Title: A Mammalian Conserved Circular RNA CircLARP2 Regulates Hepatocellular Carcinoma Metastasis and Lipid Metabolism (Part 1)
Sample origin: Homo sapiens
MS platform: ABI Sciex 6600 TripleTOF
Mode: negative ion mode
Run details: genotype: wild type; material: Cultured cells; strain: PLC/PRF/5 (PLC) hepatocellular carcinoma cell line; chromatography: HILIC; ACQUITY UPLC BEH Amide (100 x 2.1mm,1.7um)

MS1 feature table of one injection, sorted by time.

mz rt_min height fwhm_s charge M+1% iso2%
732.495 2.43 1.6e3 9 - - -
131.070 2.43 1.5e3 44 - - -
524.277 2.43 1.4e3 16 - - -
478.291 2.43 1.1e3 8 - - -
253.214 2.43 1.0e3 7 - - -
700.522 2.44 8.0e3 6 1 42 -
740.521 2.44 6.1e3 6 1 45 -
776.561 2.44 5.7e3 14 - - -
793.536 2.44 4.9e3 6 - - -
778.560 2.44 2.1e3 8 1 56 -
671.468 2.44 1.6e3 8 - - -
159.102 2.44 1.3e3 9 - - -
645.446 2.45 1.2e3 6 - - -
672.494 2.46 3.3e3 6 - - -
690.506 2.47 8.0e3 4 1 42 10
737.501 2.47 1.3e3 9 - - -
232.049 2.47 1.3e3 18 - - -
827.518 2.47 1.1e3 7 - - -
147.045 2.49 4.5e3 46 - - -
736.510 2.49 2.9e3 8 - - -
686.473 2.49 1.1e3 6 - - -
478.294 2.49 1.0e3 13 - - -
250.142 2.49 9.6e2 14 - - -
688.494 2.50 7.2e3 8 1 42 -
662.476 2.50 2.5e3 5 1 42 -
119.050 2.50 1.7e3 14 - - -
365.114 2.51 4.8e3 11 - - -
214.144 2.52 1.3e3 9 - - -
366.122 2.52 1.0e3 8 - - -
554.341 2.54 9.8e2 16 1 31 -
128.010 2.55 2.9e3 6 - - -
74.007 2.55 1.2e3 9 - - -
418.068 2.56 6.2e3 7 1 20 -
146.965 2.56 1.7e3 12 - - -
141.016 2.57 3.7e3 72 1 7 -
289.101 2.57 3.7e3 8 - - -
333.090 2.57 3.5e3 10 1 23 9
391.048 2.58 1.6e3 8 1 26 42
415.092 2.58 1.5e3 8 1 24 -
355.070 2.58 9.9e2 7 - - -
143.106 2.60 1.4e3 18 - - -
577.160 2.61 1.8e3 4 1 31 -
217.002 2.62 2.0e3 10 - - -
708.443 2.63 1.9e3 4 1 43 -
107.036 2.63 1.4e3 9 - - -
152.035 2.63 1.4e3 69 - - -
200.055 2.65 3.4e3 7 - - -
634.405 2.65 1.5e3 5 1 45 -
306.058 2.66 2.7e3 7 1 15 -
111.019 2.66 2.3e3 10 - - -
325.063 2.66 1.2e3 7 1 23 -
761.582 2.68 2.7e3 13 1 47 26
234.097 2.68 2.3e3 7 - - -
303.138 2.71 1.1e3 5 - - -
123.901 2.71 1.1e3 62 - - -
301.158 2.72 4.5e3 6 - - -
267.171 2.72 1.5e3 4 - - -
321.093 2.75 4.1e3 12 - - -
311.159 2.75 2.7e3 5 - - -
518.142 2.75 1.8e3 7 1 41 -
268.799 2.75 1.3e3 11 - - -
351.131 2.76 1.3e3 4 - - -
190.036 2.77 4.0e3 10 - - -
266.088 2.77 2.8e3 7 1 21 -
245.093 2.77 2.5e3 21 - - -
452.122 2.77 2.2e3 11 - - -
351.136 2.77 1.4e3 7 - - -
168.063 2.77 1.4e3 11 - - -
225.124 2.77 1.2e3 9 - - -
132.899 2.77 1.1e3 7 - - -
553.275 2.77 1.1e3 4 - - -
166.052 2.77 1.1e3 8 - - -
132.867 2.77 1.1e3 9 - - -
270.073 2.78 7.8e3 6 1 14 29
112.051 2.78 6.3e3 9 1 8 -
307.112 2.78 3.6e3 6 - - -
330.051 2.78 2.6e3 8 - - -
415.263 2.78 2.1e3 5 - - -
289.101 2.78 1.9e3 4 - - -
450.203 2.78 1.6e3 6 - - -
226.145 2.78 1.6e3 6 - - -
287.139 2.78 1.6e3 5 - - -
329.189 2.78 1.2e3 11 - - -
554.284 2.78 1.0e3 6 - - -
333.089 2.79 4.2e3 8 - - -
540.178 2.79 3.6e3 6 - - -
528.271 2.79 2.9e3 3 1 26 -
255.115 2.79 2.2e3 7 - - -
213.017 2.79 2.1e3 10 - - -
373.103 2.79 2.0e3 8 - - -
168.067 2.79 1.4e3 11 - - -
499.111 2.79 1.4e3 9 - - -
497.168 2.79 1.3e3 6 1 26 -
451.125 2.79 1.1e3 10 - - -
182.154 2.79 9.8e2 6 - - -
170.996 2.80 2.6e3 12 - - -
213.014 2.80 2.1e3 6 - - -
301.127 2.80 1.6e3 6 - - -
364.108 2.80 1.3e3 6 - - -
440.139 2.80 1.2e3 11 - - -
328.120 2.80 1.2e3 11 - - -
295.118 2.80 1.1e3 7 - - -
326.109 2.80 1.1e3 9 - - -
394.119 2.80 9.6e2 8 - - -
395.135 2.82 4.5e3 9 - - -
506.290 2.82 3.2e3 4 1 38 -
206.018 2.82 2.5e3 5 - - -
408.038 2.82 1.9e3 8 - - -
273.126 2.82 1.9e3 15 - - -
301.122 2.82 1.7e3 7 - - -
231.028 2.82 1.4e3 8 - - -
325.086 2.82 1.3e3 16 - - -
177.039 2.82 1.0e3 7 - - -
211.110 2.83 3.3e3 8 - - -
315.086 2.83 2.9e3 15 - - -
259.110 2.83 2.4e3 8 - - -
231.080 2.83 2.3e3 13 1 16 -
255.229 2.83 1.8e3 17 - - -
449.124 2.83 1.6e3 16 - - -
326.082 2.83 1.2e3 9 - - -
493.112 2.83 1.2e3 18 - - -
208.013 2.83 1.2e3 8 - - -
132.901 2.83 1.1e3 7 - - -
224.028 2.84 4.4e3 9 - - -
163.007 2.84 4.3e3 10 1 14 -
250.098 2.84 4.2e3 8 - - -
324.084 2.84 3.3e3 10 - - -
197.093 2.84 2.2e3 13 - - -
328.994 2.84 1.7e3 10 - - -
405.043 2.84 1.6e3 11 - - -
158.940 2.84 1.3e3 10 - - -
132.865 2.84 1.2e3 3 - - -
795.637 2.84 1.2e3 6 1 75 -
797.655 2.84 1.2e3 8 - - -
207.013 2.85 8.6e3 10 - - -
331.135 2.85 2.5e3 4 - - -
354.068 2.85 2.5e3 8 - - -
398.290 2.85 2.5e3 5 - - -
555.272 2.85 2.0e3 4 - - -
203.113 2.85 1.5e3 12 - - -
422.127 2.85 1.4e3 11 1 39 -
210.062 2.85 1.1e3 6 - - -
398.034 2.85 1.1e3 13 - - -
228.064 2.85 1.0e3 7 - - -
406.040 2.86 4.4e3 10 1 29 -
355.068 2.86 4.2e3 9 1 33 -
211.107 2.86 3.3e3 8 1 17 -
311.162 2.86 3.0e3 4 - - -
334.107 2.86 2.8e3 8 - - -
381.136 2.86 2.1e3 5 - - -
500.105 2.86 1.9e3 10 - - -
122.976 2.86 1.6e3 18 - - -
197.959 2.86 1.3e3 24 - - -
391.070 2.86 1.1e3 11 - - -
246.971 2.86 1.1e3 9 - - -
337.060 2.86 1.1e3 6 - - -
569.343 2.86 1.0e3 8 - - -
265.148 2.86 1.0e3 13 - - -
229.134 2.86 1.0e3 16 - - -
498.289 2.87 4.5e3 5 1 26 -
180.033 2.87 1.6e3 27 - - -
146.868 2.87 1.6e3 13 - - -
310.984 2.87 1.6e3 4 - - -
227.203 2.87 1.4e3 3 - - -
363.052 2.87 1.3e3 6 - - -
309.988 2.87 9.8e2 8 - - -
192.052 2.88 3.4e3 10 - - -
713.562 2.88 2.8e3 6 1 42 -
511.299 2.88 1.8e3 4 - - -
248.971 2.88 1.4e3 13 - - -
658.420 2.88 1.0e3 3 - - -
135.969 2.88 9.8e2 11 - - -
479.149 2.89 2.0e3 16 1 33 -
765.567 2.89 9.7e2 4 - - -
418.306 2.91 1.8e3 4 - - -
715.573 2.91 1.6e3 6 - - -
763.556 2.91 1.6e3 5 1 56 -
507.270 2.91 1.0e3 4 - - -
701.559 2.91 1.0e3 5 - - -
735.522 2.92 8.9e3 4 1 44 -
761.581 2.92 3.5e3 4 1 52 -
258.922 2.92 2.5e3 8 - - -
887.569 2.92 1.9e3 4 - - -
861.552 2.92 1.9e3 10 - - -
745.501 2.92 1.6e3 5 1 51 -
795.487 2.92 1.4e3 8 1 47 88
312.166 2.92 1.2e3 4 - - -
381.128 2.92 1.2e3 4 - - -
859.535 2.92 1.1e3 8 - - -
723.520 2.93 5.2e3 4 1 37 -
795.499 2.93 1.4e3 6 1 47 93
857.515 2.93 1.3e3 6 1 80 -
414.072 2.93 1.2e3 16 - - -
675.534 2.93 1.1e3 4 - - -
709.504 2.94 8.4e3 4 1 44 44
307.110 2.94 5.8e3 11 1 20 -
483.270 2.94 2.8e3 4 - - -
492.344 2.94 2.6e3 7 - - -
218.092 2.94 2.2e3 28 - - -
327.138 2.94 1.9e3 11 - - -
